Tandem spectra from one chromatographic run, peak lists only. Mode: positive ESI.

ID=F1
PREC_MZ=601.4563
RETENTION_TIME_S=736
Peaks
mz 112.049 intens 4
mz 124.085 intens 4
mz 149.048 intens 4
mz 213.814 intens 3
mz 279.151 intens 3
mz 295.170 intens 4
mz 330.319 intens 4
mz 343.191 intens 4
mz 419.983 intens 6
mz 420.142 intens 4
mz 460.358 intens 3
mz 593.532 intens 3
mz 598.502 intens 4
mz 601.458 intens 100
$$$$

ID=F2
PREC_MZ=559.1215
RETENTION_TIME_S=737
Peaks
mz 107.087 intens 12
mz 184.883 intens 10
mz 209.081 intens 11
mz 225.056 intens 24
mz 233.897 intens 11
mz 281.041 intens 11
mz 285.009 intens 11
mz 289.967 intens 11
mz 301.052 intens 16
mz 357.062 intens 14
mz 506.338 intens 11
mz 557.368 intens 13
mz 557.428 intens 100
mz 559.121 intens 62
$$$$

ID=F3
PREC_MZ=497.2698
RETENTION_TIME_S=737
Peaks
mz 104.109 intens 9
mz 123.087 intens 8
mz 128.075 intens 8
mz 184.072 intens 12
mz 202.919 intens 9
mz 238.971 intens 8
mz 268.950 intens 8
mz 302.996 intens 8
mz 322.093 intens 8
mz 350.267 intens 9
mz 358.058 intens 9
mz 441.208 intens 32
mz 442.218 intens 17
mz 497.269 intens 100
$$$$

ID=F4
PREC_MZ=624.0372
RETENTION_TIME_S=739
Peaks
mz 393.973 intens 3
mz 475.996 intens 4
mz 477.991 intens 6
mz 540.009 intens 15
mz 558.018 intens 6
mz 622.033 intens 100
$$$$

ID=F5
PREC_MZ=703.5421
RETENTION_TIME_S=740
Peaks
mz 117.088 intens 2
mz 129.972 intens 2
mz 184.023 intens 2
mz 184.076 intens 47
mz 185.081 intens 3
mz 185.996 intens 2
mz 202.025 intens 2
mz 230.141 intens 2
mz 338.191 intens 2
mz 363.271 intens 2
mz 403.973 intens 2
mz 563.551 intens 3
mz 655.632 intens 2
mz 703.543 intens 100
$$$$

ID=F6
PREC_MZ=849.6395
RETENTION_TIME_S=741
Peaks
mz 138.061 intens 2
mz 141.166 intens 2
mz 168.069 intens 3
mz 177.109 intens 2
mz 184.076 intens 4
mz 204.083 intens 4
mz 233.100 intens 2
mz 287.999 intens 2
mz 325.189 intens 2
mz 400.919 intens 2
mz 627.773 intens 2
mz 661.624 intens 3
mz 662.621 intens 4
mz 849.641 intens 100
$$$$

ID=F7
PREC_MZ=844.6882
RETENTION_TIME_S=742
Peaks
mz 131.110 intens 58
mz 161.118 intens 38
mz 169.202 intens 27
mz 177.116 intens 49
mz 184.078 intens 100
mz 197.223 intens 24
mz 204.093 intens 25
mz 257.252 intens 76
mz 388.879 intens 27
mz 442.343 intens 26
mz 462.394 intens 26
mz 542.099 intens 26
mz 659.618 intens 43
mz 661.628 intens 26
$$$$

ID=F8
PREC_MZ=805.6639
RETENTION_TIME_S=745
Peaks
mz 104.113 intens 4
mz 125.014 intens 4
mz 126.160 intens 4
mz 146.996 intens 6
mz 184.087 intens 60
mz 211.095 intens 4
mz 267.273 intens 4
mz 335.289 intens 4
mz 453.343 intens 4
mz 603.578 intens 6
mz 626.570 intens 5
mz 661.665 intens 5
mz 662.657 intens 6
mz 805.663 intens 100
$$$$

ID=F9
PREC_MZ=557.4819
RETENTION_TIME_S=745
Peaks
mz 175.164 intens 6
mz 184.085 intens 8
mz 184.909 intens 6
mz 185.058 intens 6
mz 260.961 intens 6
mz 287.967 intens 6
mz 357.093 intens 6
mz 420.234 intens 7
mz 478.368 intens 14
mz 494.359 intens 5
mz 498.320 intens 6
mz 519.293 intens 5
mz 554.319 intens 6
mz 557.483 intens 100
$$$$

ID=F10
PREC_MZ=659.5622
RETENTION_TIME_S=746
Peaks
mz 102.100 intens 8
mz 120.018 intens 6
mz 129.108 intens 6
mz 155.026 intens 6
mz 163.024 intens 6
mz 185.060 intens 6
mz 226.208 intens 8
mz 252.293 intens 5
mz 264.288 intens 6
mz 293.833 intens 6
mz 321.266 intens 10
mz 329.779 intens 6
mz 420.046 intens 7
mz 659.560 intens 100
$$$$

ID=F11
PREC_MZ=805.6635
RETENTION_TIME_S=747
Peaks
mz 118.100 intens 2
mz 163.125 intens 3
mz 184.087 intens 34
mz 184.138 intens 3
mz 186.099 intens 3
mz 218.083 intens 2
mz 313.103 intens 2
mz 445.277 intens 2
mz 599.542 intens 2
mz 603.588 intens 2
mz 666.242 intens 3
mz 749.575 intens 3
mz 802.958 intens 2
mz 805.662 intens 100
$$$$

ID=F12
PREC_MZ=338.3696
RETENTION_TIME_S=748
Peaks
mz 95.092 intens 44
mz 97.071 intens 51
mz 97.108 intens 49
mz 107.092 intens 43
mz 109.109 intens 40
mz 111.089 intens 85
mz 114.100 intens 60
mz 121.110 intens 71
mz 135.127 intens 71
mz 142.133 intens 59
mz 149.144 intens 100
mz 296.353 intens 54
mz 303.327 intens 55
mz 338.368 intens 73
$$$$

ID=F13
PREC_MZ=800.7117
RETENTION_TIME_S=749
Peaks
mz 113.147 intens 10
mz 169.212 intens 11
mz 184.088 intens 100
mz 185.091 intens 10
mz 213.238 intens 8
mz 214.061 intens 8
mz 264.282 intens 11
mz 301.294 intens 9
mz 359.341 intens 10
mz 417.094 intens 8
mz 478.389 intens 13
mz 661.656 intens 15
mz 797.681 intens 10
mz 798.658 intens 9
$$$$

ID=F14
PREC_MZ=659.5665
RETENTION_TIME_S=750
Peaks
mz 119.041 intens 4
mz 168.054 intens 5
mz 186.100 intens 9
mz 235.153 intens 4
mz 264.291 intens 5
mz 283.314 intens 4
mz 303.195 intens 4
mz 325.164 intens 5
mz 347.219 intens 5
mz 381.334 intens 4
mz 531.749 intens 5
mz 655.760 intens 5
mz 656.491 intens 4
mz 659.568 intens 100
$$$$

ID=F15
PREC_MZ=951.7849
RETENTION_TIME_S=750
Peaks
mz 184.098 intens 9
mz 186.091 intens 7
mz 248.089 intens 8
mz 295.180 intens 7
mz 315.805 intens 8
mz 342.344 intens 8
mz 351.996 intens 11
mz 478.369 intens 17
mz 499.279 intens 8
mz 543.127 intens 8
mz 586.742 intens 7
mz 604.063 intens 9
mz 793.423 intens 7
mz 951.785 intens 100
$$$$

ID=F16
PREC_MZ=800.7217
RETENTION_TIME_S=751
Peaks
mz 113.144 intens 6
mz 127.056 intens 6
mz 133.094 intens 5
mz 169.207 intens 12
mz 176.156 intens 6
mz 184.090 intens 100
mz 185.094 intens 6
mz 186.094 intens 6
mz 283.043 intens 7
mz 301.303 intens 19
mz 360.358 intens 10
mz 476.470 intens 6
mz 478.379 intens 6
mz 797.673 intens 8
$$$$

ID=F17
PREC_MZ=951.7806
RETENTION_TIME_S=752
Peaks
mz 111.857 intens 11
mz 184.087 intens 18
mz 186.091 intens 10
mz 204.106 intens 10
mz 254.149 intens 14
mz 264.185 intens 11
mz 326.200 intens 10
mz 334.310 intens 11
mz 350.179 intens 10
mz 407.070 intens 10
mz 782.659 intens 14
mz 783.621 intens 12
mz 808.649 intens 10
mz 951.778 intens 100
$$$$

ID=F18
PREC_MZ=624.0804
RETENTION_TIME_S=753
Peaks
mz 414.008 intens 3
mz 478.024 intens 6
mz 540.046 intens 13
mz 558.058 intens 6
mz 622.075 intens 100
$$$$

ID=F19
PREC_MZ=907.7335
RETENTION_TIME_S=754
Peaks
mz 97.067 intens 5
mz 107.057 intens 5
mz 184.083 intens 7
mz 214.245 intens 5
mz 264.286 intens 6
mz 265.283 intens 5
mz 283.045 intens 5
mz 306.003 intens 11
mz 307.011 intens 5
mz 478.375 intens 5
mz 550.796 intens 5
mz 552.888 intens 5
mz 632.670 intens 5
mz 907.733 intens 100
$$$$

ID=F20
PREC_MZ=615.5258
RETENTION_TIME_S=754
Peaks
mz 135.093 intens 10
mz 135.125 intens 9
mz 139.117 intens 9
mz 141.060 intens 9
mz 151.051 intens 9
mz 203.005 intens 10
mz 237.140 intens 9
mz 367.225 intens 9
mz 462.139 intens 9
mz 477.025 intens 9
mz 477.203 intens 9
mz 531.265 intens 10
mz 574.284 intens 9
mz 615.526 intens 100
$$$$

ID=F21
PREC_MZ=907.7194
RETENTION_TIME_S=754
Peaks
mz 65.978 intens 5
mz 144.078 intens 4
mz 146.985 intens 4
mz 269.762 intens 3
mz 283.032 intens 5
mz 300.763 intens 3
mz 305.008 intens 5
mz 311.212 intens 3
mz 408.345 intens 3
mz 478.359 intens 4
mz 556.888 intens 3
mz 627.561 intens 4
mz 782.613 intens 3
mz 907.721 intens 100
$$$$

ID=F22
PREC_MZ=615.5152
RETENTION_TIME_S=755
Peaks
mz 123.121 intens 11
mz 158.970 intens 11
mz 177.141 intens 10
mz 216.122 intens 12
mz 263.143 intens 10
mz 267.163 intens 10
mz 272.840 intens 11
mz 346.793 intens 12
mz 404.350 intens 11
mz 475.171 intens 11
mz 574.442 intens 11
mz 589.446 intens 12
mz 609.669 intens 15
mz 615.519 intens 100
$$$$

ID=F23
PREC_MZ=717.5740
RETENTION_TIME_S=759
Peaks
mz 125.003 intens 3
mz 158.970 intens 4
mz 184.078 intens 100
mz 184.892 intens 4
mz 252.275 intens 4
mz 264.277 intens 5
mz 264.315 intens 4
mz 478.284 intens 4
mz 483.939 intens 4
mz 484.731 intens 4
mz 507.693 intens 4
mz 518.486 intens 4
mz 714.007 intens 4
mz 717.572 intens 51
$$$$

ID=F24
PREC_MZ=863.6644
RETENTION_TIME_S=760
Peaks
mz 152.069 intens 4
mz 176.898 intens 4
mz 184.077 intens 6
mz 204.091 intens 8
mz 268.007 intens 5
mz 270.019 intens 4
mz 284.010 intens 5
mz 463.230 intens 4
mz 496.247 intens 5
mz 603.551 intens 4
mz 606.571 intens 4
mz 675.629 intens 5
mz 796.056 intens 4
mz 863.667 intens 100
$$$$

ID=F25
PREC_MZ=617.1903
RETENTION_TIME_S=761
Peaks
mz 169.058 intens 5
mz 229.036 intens 5
mz 283.057 intens 6
mz 298.094 intens 9
mz 299.071 intens 5
mz 300.072 intens 9
mz 302.069 intens 6
mz 339.191 intens 5
mz 351.972 intens 6
mz 386.137 intens 5
mz 477.993 intens 7
mz 540.023 intens 10
mz 615.497 intens 60
mz 617.189 intens 100
$$$$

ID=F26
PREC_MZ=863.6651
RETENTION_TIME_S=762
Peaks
mz 131.083 intens 4
mz 169.195 intens 4
mz 184.082 intens 12
mz 185.085 intens 6
mz 204.091 intens 4
mz 301.275 intens 6
mz 366.142 intens 4
mz 418.709 intens 4
mz 553.275 intens 5
mz 586.767 intens 4
mz 603.540 intens 4
mz 604.557 intens 5
mz 829.821 intens 4
mz 863.665 intens 100
$$$$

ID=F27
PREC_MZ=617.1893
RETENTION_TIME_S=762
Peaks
mz 131.017 intens 7
mz 219.033 intens 6
mz 226.061 intens 8
mz 284.056 intens 8
mz 298.087 intens 10
mz 301.063 intens 10
mz 413.992 intens 9
mz 444.210 intens 7
mz 476.005 intens 7
mz 494.018 intens 8
mz 540.018 intens 16
mz 594.839 intens 6
mz 615.496 intens 92
mz 617.186 intens 100
$$$$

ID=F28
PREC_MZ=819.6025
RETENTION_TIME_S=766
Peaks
mz 109.096 intens 5
mz 149.092 intens 5
mz 184.069 intens 90
mz 185.074 intens 12
mz 307.089 intens 6
mz 364.132 intens 5
mz 545.359 intens 5
mz 629.558 intens 5
mz 630.539 intens 7
mz 633.570 intens 16
mz 634.558 intens 8
mz 634.593 intens 9
mz 644.736 intens 5
mz 819.602 intens 100
$$$$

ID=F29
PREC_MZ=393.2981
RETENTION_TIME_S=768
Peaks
mz 116.984 intens 7
mz 124.999 intens 10
mz 143.000 intens 12
mz 149.022 intens 100
mz 150.026 intens 16
mz 156.983 intens 7
mz 158.994 intens 11
mz 167.037 intens 9
mz 174.993 intens 6
mz 184.072 intens 21
mz 184.986 intens 11
mz 213.042 intens 9
mz 264.269 intens 7
mz 313.176 intens 10
$$$$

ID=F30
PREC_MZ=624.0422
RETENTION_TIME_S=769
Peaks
mz 393.978 intens 4
mz 455.995 intens 4
mz 476.002 intens 4
mz 477.996 intens 6
mz 540.015 intens 14
mz 558.024 intens 5
mz 622.040 intens 100
$$$$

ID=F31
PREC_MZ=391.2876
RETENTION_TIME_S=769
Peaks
mz 47.919 intens 7
mz 89.118 intens 7
mz 98.959 intens 6
mz 121.030 intens 7
mz 148.975 intens 7
mz 149.026 intens 100
mz 150.028 intens 12
mz 152.998 intens 6
mz 170.999 intens 11
mz 189.012 intens 9
mz 264.273 intens 9
mz 341.164 intens 6
mz 389.256 intens 6
mz 389.345 intens 9
$$$$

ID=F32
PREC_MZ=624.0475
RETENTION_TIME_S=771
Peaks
mz 393.982 intens 3
mz 455.996 intens 4
mz 476.004 intens 4
mz 478.001 intens 6
mz 540.019 intens 13
mz 558.030 intens 5
mz 622.045 intens 100
$$$$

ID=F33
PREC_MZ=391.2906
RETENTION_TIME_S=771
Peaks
mz 121.028 intens 9
mz 149.025 intens 100
mz 149.056 intens 11
mz 173.016 intens 12
mz 174.991 intens 9
mz 191.063 intens 10
mz 213.048 intens 10
mz 217.040 intens 10
mz 235.893 intens 9
mz 264.275 intens 12
mz 287.182 intens 11
mz 309.097 intens 9
mz 327.271 intens 11
mz 389.265 intens 10
$$$$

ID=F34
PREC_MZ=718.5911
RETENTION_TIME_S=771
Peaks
mz 124.049 intens 4
mz 125.014 intens 4
mz 184.077 intens 100
mz 184.129 intens 4
mz 185.082 intens 14
mz 247.246 intens 4
mz 252.275 intens 6
mz 264.274 intens 8
mz 282.285 intens 4
mz 360.322 intens 4
mz 518.507 intens 7
mz 538.518 intens 4
mz 579.540 intens 9
mz 718.580 intens 12
$$$$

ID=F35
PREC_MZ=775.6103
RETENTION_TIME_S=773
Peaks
mz 138.055 intens 6
mz 184.078 intens 100
mz 185.079 intens 9
mz 292.111 intens 6
mz 337.278 intens 11
mz 339.297 intens 13
mz 340.300 intens 7
mz 408.894 intens 7
mz 476.872 intens 6
mz 479.340 intens 8
mz 523.953 intens 6
mz 591.543 intens 10
mz 591.643 intens 7
mz 775.607 intens 74
$$$$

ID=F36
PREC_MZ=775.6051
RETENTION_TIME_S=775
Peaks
mz 93.073 intens 5
mz 138.064 intens 5
mz 147.987 intens 6
mz 184.077 intens 100
mz 264.276 intens 7
mz 307.232 intens 6
mz 331.204 intens 5
mz 337.284 intens 7
mz 339.296 intens 14
mz 340.310 intens 5
mz 418.072 intens 5
mz 505.350 intens 5
mz 535.328 intens 5
mz 775.609 intens 31
$$$$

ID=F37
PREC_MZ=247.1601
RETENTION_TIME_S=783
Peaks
mz 107.056 intens 17
mz 114.955 intens 9
mz 124.084 intens 100
mz 124.105 intens 10
mz 127.963 intens 11
mz 141.974 intens 9
mz 148.081 intens 22
mz 148.098 intens 14
mz 149.088 intens 10
mz 165.107 intens 19
mz 166.110 intens 9
mz 188.098 intens 10
mz 188.988 intens 11
mz 213.160 intens 10
$$$$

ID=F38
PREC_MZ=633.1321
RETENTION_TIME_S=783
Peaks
mz 223.054 intens 6
mz 225.053 intens 22
mz 226.035 intens 7
mz 266.993 intens 9
mz 267.992 intens 7
mz 287.000 intens 11
mz 301.052 intens 14
mz 355.054 intens 9
mz 356.063 intens 9
mz 357.057 intens 39
mz 358.057 intens 15
mz 361.011 intens 9
mz 373.095 intens 7
mz 633.133 intens 100
$$$$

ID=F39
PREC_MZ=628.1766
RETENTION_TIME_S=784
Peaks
mz 223.058 intens 47
mz 224.057 intens 20
mz 225.035 intens 26
mz 266.991 intens 18
mz 281.043 intens 17
mz 285.002 intens 41
mz 299.054 intens 30
mz 300.056 intens 12
mz 355.060 intens 100
mz 356.061 intens 38
mz 357.053 intens 22
mz 359.020 intens 20
mz 371.090 intens 28
mz 372.089 intens 13
$$$$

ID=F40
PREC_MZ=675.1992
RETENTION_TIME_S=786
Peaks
mz 162.130 intens 8
mz 216.140 intens 8
mz 255.047 intens 8
mz 273.094 intens 8
mz 292.284 intens 8
mz 299.053 intens 10
mz 301.052 intens 9
mz 396.071 intens 11
mz 431.069 intens 8
mz 432.069 intens 8
mz 461.287 intens 9
mz 543.135 intens 9
mz 596.741 intens 9
mz 675.198 intens 100
$$$$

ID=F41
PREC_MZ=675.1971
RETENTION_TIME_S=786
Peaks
mz 184.884 intens 13
mz 218.073 intens 12
mz 267.997 intens 10
mz 285.803 intens 10
mz 301.060 intens 10
mz 302.046 intens 10
mz 341.995 intens 10
mz 346.028 intens 12
mz 361.026 intens 13
mz 479.035 intens 13
mz 490.325 intens 12
mz 543.136 intens 11
mz 545.133 intens 11
mz 675.197 intens 100
$$$$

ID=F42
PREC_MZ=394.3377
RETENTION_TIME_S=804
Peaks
mz 123.080 intens 1
mz 133.088 intens 1
mz 134.093 intens 15
mz 135.097 intens 3
mz 173.009 intens 1
mz 184.068 intens 1
mz 262.253 intens 1
mz 264.262 intens 1
mz 265.266 intens 1
mz 322.243 intens 3
mz 323.252 intens 4
mz 324.258 intens 1
mz 394.337 intens 100
$$$$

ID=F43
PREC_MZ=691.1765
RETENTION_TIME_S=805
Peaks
mz 190.900 intens 5
mz 207.027 intens 5
mz 207.096 intens 5
mz 223.069 intens 6
mz 283.047 intens 5
mz 299.062 intens 10
mz 300.054 intens 8
mz 355.066 intens 6
mz 356.066 intens 5
mz 357.061 intens 10
mz 441.315 intens 5
mz 492.044 intens 5
mz 633.745 intens 5
mz 691.175 intens 100
$$$$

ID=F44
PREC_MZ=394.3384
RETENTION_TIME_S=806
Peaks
mz 106.064 intens 1
mz 134.093 intens 16
mz 135.096 intens 2
mz 282.215 intens 1
mz 322.245 intens 3
mz 323.253 intens 6
mz 324.255 intens 1
mz 394.338 intens 100
$$$$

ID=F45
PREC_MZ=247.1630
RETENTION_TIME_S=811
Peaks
mz 107.056 intens 19
mz 124.085 intens 100
mz 125.087 intens 19
mz 148.083 intens 22
mz 162.102 intens 10
mz 165.110 intens 25
mz 175.114 intens 9
mz 177.137 intens 10
mz 185.009 intens 9
mz 189.113 intens 10
mz 202.089 intens 11
mz 206.139 intens 11
mz 224.883 intens 9
mz 232.882 intens 10
$$$$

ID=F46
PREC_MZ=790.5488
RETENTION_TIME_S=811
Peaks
mz 111.117 intens 10
mz 184.072 intens 100
mz 185.074 intens 8
mz 242.028 intens 9
mz 267.266 intens 8
mz 315.342 intens 8
mz 337.269 intens 13
mz 342.316 intens 8
mz 349.355 intens 11
mz 601.517 intens 11
mz 605.541 intens 33
mz 606.556 intens 22
mz 703.320 intens 8
mz 787.576 intens 8
$$$$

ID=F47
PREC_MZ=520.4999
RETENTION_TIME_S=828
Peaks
mz 123.112 intens 10
mz 135.114 intens 9
mz 164.025 intens 9
mz 184.073 intens 9
mz 184.885 intens 12
mz 190.899 intens 10
mz 195.110 intens 9
mz 248.122 intens 10
mz 252.261 intens 14
mz 264.264 intens 100
mz 265.266 intens 27
mz 282.275 intens 26
mz 428.020 intens 11
mz 518.323 intens 12
$$$$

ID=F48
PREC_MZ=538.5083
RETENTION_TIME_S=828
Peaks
mz 252.263 intens 10
mz 264.264 intens 100
mz 265.268 intens 19
mz 282.273 intens 17
mz 283.276 intens 5
mz 520.500 intens 4
$$$$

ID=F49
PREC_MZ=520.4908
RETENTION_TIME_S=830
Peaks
mz 121.091 intens 8
mz 122.951 intens 9
mz 158.959 intens 8
mz 247.232 intens 11
mz 252.261 intens 17
mz 252.309 intens 8
mz 253.279 intens 8
mz 264.259 intens 100
mz 264.298 intens 8
mz 265.267 intens 9
mz 282.269 intens 25
mz 363.161 intens 12
mz 517.355 intens 10
mz 518.457 intens 9
$$$$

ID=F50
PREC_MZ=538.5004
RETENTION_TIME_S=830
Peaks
mz 252.261 intens 14
mz 253.259 intens 3
mz 264.259 intens 100
mz 265.262 intens 27
mz 282.269 intens 18
mz 283.272 intens 4
mz 520.492 intens 3
mz 521.500 intens 3
$$$$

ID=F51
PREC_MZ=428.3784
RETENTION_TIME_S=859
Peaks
mz 90.974 intens 9
mz 134.997 intens 13
mz 147.008 intens 9
mz 151.060 intens 12
mz 163.142 intens 13
mz 181.090 intens 13
mz 207.161 intens 13
mz 235.140 intens 10
mz 294.934 intens 26
mz 315.182 intens 11
mz 327.220 intens 12
mz 341.051 intens 10
mz 373.224 intens 10
mz 428.374 intens 100
$$$$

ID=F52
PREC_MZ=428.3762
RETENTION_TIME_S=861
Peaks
mz 134.010 intens 12
mz 158.958 intens 25
mz 176.022 intens 12
mz 185.891 intens 12
mz 188.996 intens 13
mz 215.068 intens 13
mz 233.066 intens 13
mz 244.843 intens 13
mz 316.372 intens 16
mz 320.277 intens 14
mz 327.232 intens 16
mz 378.669 intens 13
mz 384.178 intens 15
mz 428.372 intens 100
$$$$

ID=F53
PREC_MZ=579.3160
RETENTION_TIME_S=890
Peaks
mz 115.069 intens 14
mz 156.167 intens 14
mz 158.954 intens 18
mz 170.956 intens 15
mz 176.054 intens 16
mz 177.063 intens 14
mz 206.894 intens 13
mz 245.137 intens 13
mz 262.842 intens 13
mz 328.214 intens 16
mz 371.207 intens 19
mz 374.981 intens 13
mz 455.302 intens 13
mz 579.318 intens 100
$$$$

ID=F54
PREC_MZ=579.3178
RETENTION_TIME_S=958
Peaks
mz 150.949 intens 19
mz 163.140 intens 17
mz 255.053 intens 14
mz 294.929 intens 15
mz 304.878 intens 16
mz 315.174 intens 16
mz 327.171 intens 16
mz 327.211 intens 33
mz 343.200 intens 24
mz 373.212 intens 22
mz 374.219 intens 25
mz 561.289 intens 19
mz 577.404 intens 13
mz 579.318 intens 100
$$$$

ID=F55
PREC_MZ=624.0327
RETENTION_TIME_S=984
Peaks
mz 393.970 intens 4
mz 455.988 intens 3
mz 475.990 intens 3
mz 477.987 intens 7
mz 540.006 intens 13
mz 558.014 intens 5
mz 622.029 intens 100
$$$$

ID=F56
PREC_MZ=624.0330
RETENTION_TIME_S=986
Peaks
mz 477.988 intens 5
mz 540.005 intens 11
mz 558.015 intens 4
mz 622.029 intens 100
$$$$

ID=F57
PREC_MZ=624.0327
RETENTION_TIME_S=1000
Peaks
mz 477.988 intens 5
mz 540.004 intens 12
mz 558.015 intens 4
mz 622.028 intens 100
$$$$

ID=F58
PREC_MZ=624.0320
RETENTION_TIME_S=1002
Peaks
mz 393.968 intens 3
mz 475.992 intens 3
mz 477.987 intens 5
mz 540.004 intens 13
mz 558.014 intens 4
mz 622.029 intens 100
$$$$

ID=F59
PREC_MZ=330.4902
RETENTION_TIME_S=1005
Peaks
mz 171.862 intens 15
mz 172.861 intens 71
mz 180.883 intens 30
mz 190.872 intens 100
mz 200.866 intens 48
mz 202.870 intens 16
mz 208.883 intens 86
mz 218.864 intens 17
mz 219.874 intens 17
mz 226.893 intens 42
mz 236.831 intens 17
mz 236.872 intens 42
mz 246.859 intens 37
mz 264.873 intens 39
$$$$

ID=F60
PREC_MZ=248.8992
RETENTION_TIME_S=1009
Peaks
mz 95.090 intens 15
mz 113.963 intens 14
mz 115.958 intens 100
mz 116.959 intens 25
mz 128.893 intens 25
mz 132.968 intens 14
mz 133.967 intens 17
mz 164.924 intens 14
mz 185.868 intens 12
mz 185.926 intens 13
mz 206.911 intens 18
mz 208.880 intens 19
mz 225.882 intens 12
mz 230.894 intens 12
$$$$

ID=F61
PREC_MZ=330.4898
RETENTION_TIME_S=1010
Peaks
mz 128.870 intens 26
mz 157.897 intens 19
mz 172.861 intens 33
mz 179.884 intens 20
mz 186.866 intens 27
mz 190.871 intens 100
mz 200.867 intens 29
mz 201.866 intens 27
mz 208.881 intens 63
mz 218.868 intens 30
mz 226.896 intens 60
mz 236.872 intens 31
mz 246.861 intens 33
mz 264.872 intens 32
$$$$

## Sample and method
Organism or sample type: Homo sapiens
Mass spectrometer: maXis
Study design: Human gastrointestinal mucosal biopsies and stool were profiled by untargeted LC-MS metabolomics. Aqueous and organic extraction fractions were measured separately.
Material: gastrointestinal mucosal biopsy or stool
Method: aqueous extract, maXis
Data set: Human dataset
Tags: Human, Gastrointestinal tract
Accession: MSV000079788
